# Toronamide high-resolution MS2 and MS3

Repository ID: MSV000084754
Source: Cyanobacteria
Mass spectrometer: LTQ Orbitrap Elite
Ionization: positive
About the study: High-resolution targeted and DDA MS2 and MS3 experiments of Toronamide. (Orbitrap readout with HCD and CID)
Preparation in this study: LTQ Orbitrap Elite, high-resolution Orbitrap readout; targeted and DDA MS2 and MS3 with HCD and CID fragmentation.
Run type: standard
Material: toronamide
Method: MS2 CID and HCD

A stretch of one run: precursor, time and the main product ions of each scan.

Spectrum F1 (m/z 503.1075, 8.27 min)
**>25%** 415.0042 / 281.0221
**<25%** 471.3367 / 340.9904 / 298.9651 / 265.0286 / 221.0509

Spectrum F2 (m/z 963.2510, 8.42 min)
**>25%** 944.9828 / 930.9137 / 928.6813 / 919.3855 / 917.4067 / 883.4705 / 873.0885
**<25%** 945.7035 / 929.5669 / 923.6879 / 916.4147 / 914.5939 / 912.8522 / 856.2245

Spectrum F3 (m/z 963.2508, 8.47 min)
**>25%** 947.9542 / 946.9207 / 944.8544 / 935.6344 / 934.9463 / 931.0925 / 928.5289 / 927.7133 / 919.5031 / 917.3356 / 914.8046 / 912.8711 / 866.7833 / 649.4940

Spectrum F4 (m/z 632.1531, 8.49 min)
**>25%** 579.0308
**<25%** 615.8641 / 614.4677 / 597.0724 / 563.0424 / 504.9273 / 489.0500 / 431.0818 / 415.1106 / 371.0619 / 357.0179 / 355.1090 / 335.3047 / 318.2977

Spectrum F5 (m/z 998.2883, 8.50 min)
**>25%** 359.0278 / 355.0692 / 303.0198 / 299.0613 / 285.0093 / 268.9781 / 225.0427 / 167.0554 / 91.0571
**<25%** 342.9966 / 281.0504 / 239.0941 / 223.0635 / 149.0444

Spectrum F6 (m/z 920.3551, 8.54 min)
**>25%** 894.3624 / 565.2432 / 564.2437 / 563.2401
**<25%** 896.3621 / 895.3610 / 893.3591 / 566.2416 / 562.2281 / 561.2235 / 467.1907 / 326.1109 / 325.1161 / 324.1140

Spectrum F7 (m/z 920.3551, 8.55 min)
**>25%** 895.3620 / 894.3619
**<25%** 896.3613 / 893.3619

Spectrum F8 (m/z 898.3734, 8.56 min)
**>25%** 870.3381 / 569.2339 / 541.2448
**<25%** 801.2601 / 773.2662 / 751.2742 / 473.1958 / 427.1565

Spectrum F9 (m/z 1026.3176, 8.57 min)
**>25%** 1010.7547 / 957.7389 / 795.8457 / 736.9470 / 630.2705 / 541.3664 / 525.4981 / 492.0358 / 444.9387 / 426.2948 / 366.4077 / 340.1374

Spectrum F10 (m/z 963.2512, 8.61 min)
**>25%** 917.3470
**<25%** 944.9443 / 935.3832 / 930.9039 / 916.5989 / 915.3744 / 899.4064 / 889.3986

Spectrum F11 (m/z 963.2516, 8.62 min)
**>25%** 917.3699
**<25%** 935.4119 / 932.9845 / 889.3756 / 871.4641 / 747.9410 / 694.0145 / 485.9506 / 397.2353 / 383.6664 / 362.9119 / 292.8158 / 288.7010 / 262.9990

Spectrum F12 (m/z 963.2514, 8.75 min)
**>25%** 947.0179 / 945.3253 / 931.0612 / 917.0771 / 913.7593 / 911.9567 / 898.8236 / 897.8774 / 895.9670 / 882.0160 / 879.9736 / 873.0231 / 805.7941 / 799.1165

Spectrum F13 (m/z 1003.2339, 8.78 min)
**>25%** 988.0996 / 782.1880 / 781.1602
**<25%** 986.0824 / 971.9088 / 957.6588 / 939.9220 / 930.3268 / 913.9659 / 708.1698 / 707.2722 / 542.1160 / 541.2568 / 431.0852

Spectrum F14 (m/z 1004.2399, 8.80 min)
**>25%** 988.1038 / 782.1161
**<25%** 986.0232 / 971.8010 / 969.2471 / 930.2046 / 781.1447 / 708.1650 / 634.1311 / 616.2273 / 542.1409 / 505.1347 / 431.0746 / 357.0618

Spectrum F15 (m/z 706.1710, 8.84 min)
**>25%** 653.0301
**<25%** 689.8023 / 688.3524 / 674.2455 / 648.5492 / 637.0106 / 616.0389 / 505.0790 / 489.0106 / 431.0341 / 415.0881 / 401.0034 / 341.0078 / 266.9326

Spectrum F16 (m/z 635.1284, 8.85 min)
**>25%** 635.1281 / 320.2547
**<25%** 617.1149 / 609.1333 / 516.8491 / 488.9576 / 478.3218 / 370.2248 / 337.1974 / 336.2493 / 321.2584 / 231.1362 / 134.0109 / 99.9450

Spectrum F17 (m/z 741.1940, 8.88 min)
**>25%** 725.1185 / 503.0782 / 429.0488 / 340.9827 / 280.9820
**<25%** 725.9171 / 723.1179 / 705.4486 / 472.3492 / 471.3409 / 445.2755 / 443.4237 / 415.0471 / 326.9404

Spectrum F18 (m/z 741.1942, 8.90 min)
**>25%** 503.1315 / 340.9969 / 281.0333
**<25%** 725.1111 / 723.1786 / 711.8066 / 709.1573 / 705.4651 / 519.2247 / 471.4585 / 443.8184 / 429.2525 / 415.0702 / 249.0136

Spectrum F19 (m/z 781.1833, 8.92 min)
**>25%** 763.0601 / 745.8936 / 559.0909 / 508.0564 / 507.1103 / 506.0641 / 505.0395 / 433.0543 / 432.0797 / 431.0804 / 374.0927 / 373.0403 / 283.0269 / 282.0899

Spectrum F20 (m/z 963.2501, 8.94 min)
**>25%** 945.1785 / 931.0000 / 927.0867 / 872.9412 / 867.9634 / 821.7227 / 820.0059 / 815.1420 / 814.1863 / 799.1990 / 794.0601 / 649.5372 / 429.1669
**<25%** 919.5867

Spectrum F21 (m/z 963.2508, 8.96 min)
**>25%** 961.7443 / 946.9546 / 945.0909 / 934.6296 / 932.4818 / 931.1511 / 930.4122 / 925.5382 / 920.8568 / 919.5740 / 881.2031 / 873.2563 / 740.9178
**<25%** 814.2114

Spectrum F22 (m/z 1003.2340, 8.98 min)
**>25%** 988.1011 / 782.1299 / 781.1478
**<25%** 986.1947 / 971.8204 / 968.5958 / 930.2051 / 708.1379 / 707.1318 / 542.1854 / 541.1125 / 506.9407 / 433.0142 / 358.0345

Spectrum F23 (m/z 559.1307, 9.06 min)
**>25%** 543.0393 / 541.1534
**<25%** 501.4688 / 467.1250 / 337.1236

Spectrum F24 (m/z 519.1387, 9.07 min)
**>25%** 344.9758 / 299.0613 / 167.0553
**<25%** 359.0277 / 283.0298 / 281.0503 / 239.0947 / 225.0426 / 223.0633 / 149.0446 / 91.0570 / 73.0464

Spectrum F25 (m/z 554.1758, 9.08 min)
**>25%** 537.6017 / 371.1549 / 355.1630
**<25%** 536.3090 / 534.0283 / 523.7144 / 519.0107 / 516.5078 / 497.5486 / 494.4981 / 464.1165 / 399.3989 / 316.3246 / 229.1831

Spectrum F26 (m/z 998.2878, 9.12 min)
**>25%** 502.9987 / 445.0082 / 428.9890 / 371.0029 / 354.9841 / 340.9241
**<25%** 980.3595 / 963.2081 / 962.5002 / 519.1035 / 415.0709 / 326.9004 / 324.9159 / 280.9476

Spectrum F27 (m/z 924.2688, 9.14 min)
**>25%** 359.0281 / 355.0695 / 299.0613 / 285.0094 / 268.9785 / 225.0428 / 167.0551 / 91.0570
**<25%** 344.9767 / 341.0177 / 303.0193 / 281.0500 / 223.0636 / 73.0465

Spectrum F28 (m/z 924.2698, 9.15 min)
**>25%** 359.0280 / 355.0696 / 303.0197 / 299.0611 / 285.0092 / 268.9783 / 225.0427 / 167.0553 / 91.0570
**<25%** 344.9761 / 281.0511 / 266.9988 / 223.0632 / 149.0446

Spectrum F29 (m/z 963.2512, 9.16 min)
**>25%** 947.0540 / 931.1625 / 815.0535 / 814.1705
**<25%** 948.2479 / 945.0604 / 927.8180 / 813.0392 / 799.1262 / 741.0646 / 725.0731 / 651.0211 / 518.9713 / 517.0626

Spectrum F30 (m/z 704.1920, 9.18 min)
**>25%** 671.7924 / 429.0861 / 371.0490 / 354.9999
**<25%** 688.0818 / 686.0001 / 655.9486 / 614.0831 / 446.9060 / 445.0535 / 373.0845 / 341.0228 / 281.0722 / 266.9114
